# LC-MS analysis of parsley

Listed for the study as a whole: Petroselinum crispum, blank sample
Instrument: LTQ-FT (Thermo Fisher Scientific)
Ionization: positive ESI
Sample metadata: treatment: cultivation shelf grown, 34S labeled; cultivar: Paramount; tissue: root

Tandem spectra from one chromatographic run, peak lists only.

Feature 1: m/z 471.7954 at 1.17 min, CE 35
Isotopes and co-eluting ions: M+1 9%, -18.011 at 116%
318.937 19
382.171 27
426.807 100
434.247 22
434.968 48
444.803 24
450.928 19
452.932 19
453.926 65
454.945 30
456.357 58
457.211 34
458.111 76
468.227 36

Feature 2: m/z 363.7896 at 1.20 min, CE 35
273.872 8
291.826 5
317.853 2
318.815 100
319.840 88
335.934 3
350.096 4

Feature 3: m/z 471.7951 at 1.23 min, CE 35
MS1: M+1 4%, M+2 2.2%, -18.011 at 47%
408.012 20
416.198 22
423.470 34
426.311 22
435.293 47
436.353 38
442.465 47
443.430 70
449.177 47
452.810 17
453.449 35
457.513 100
458.397 53
462.176 57

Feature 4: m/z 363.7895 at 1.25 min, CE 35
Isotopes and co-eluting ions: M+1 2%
291.794 47
318.634 100

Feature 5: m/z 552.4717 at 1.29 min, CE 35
477.476 31
506.023 46
506.994 63
507.844 46
508.743 82
515.112 100
516.120 66
524.866 56
531.002 25
532.640 23
534.612 41
536.859 52
537.807 28
542.959 33

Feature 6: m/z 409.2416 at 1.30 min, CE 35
318.830 100
319.900 9
350.900 3
363.872 2

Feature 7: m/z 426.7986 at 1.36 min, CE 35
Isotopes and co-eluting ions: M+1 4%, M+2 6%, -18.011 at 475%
391.202 31
422.782 100

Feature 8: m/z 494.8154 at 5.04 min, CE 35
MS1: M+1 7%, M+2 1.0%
453.850 100
470.930 4
471.651 11

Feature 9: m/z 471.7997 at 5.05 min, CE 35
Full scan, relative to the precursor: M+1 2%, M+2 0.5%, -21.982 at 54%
177.015 14
217.960 68
289.251 6
315.735 11
342.010 6
383.186 5
423.061 8
426.111 13
430.121 100
435.407 8
436.451 8
448.910 12
454.405 7
459.868 13

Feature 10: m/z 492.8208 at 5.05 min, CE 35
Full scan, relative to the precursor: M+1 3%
380.001 30
404.904 25
419.387 17
432.092 19
439.112 28
440.951 29
447.900 21
448.787 18
451.803 100
460.504 46
471.369 33
474.184 56
477.167 21
483.115 15

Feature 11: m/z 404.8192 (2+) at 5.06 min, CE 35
322.172 10
323.257 12
341.230 13
343.125 15
345.255 11
363.003 41
363.940 100
376.897 10
381.325 16
383.838 21
386.030 18
387.229 20
392.713 15
570.327 13

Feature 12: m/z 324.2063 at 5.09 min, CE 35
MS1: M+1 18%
212.141 3
268.213 100
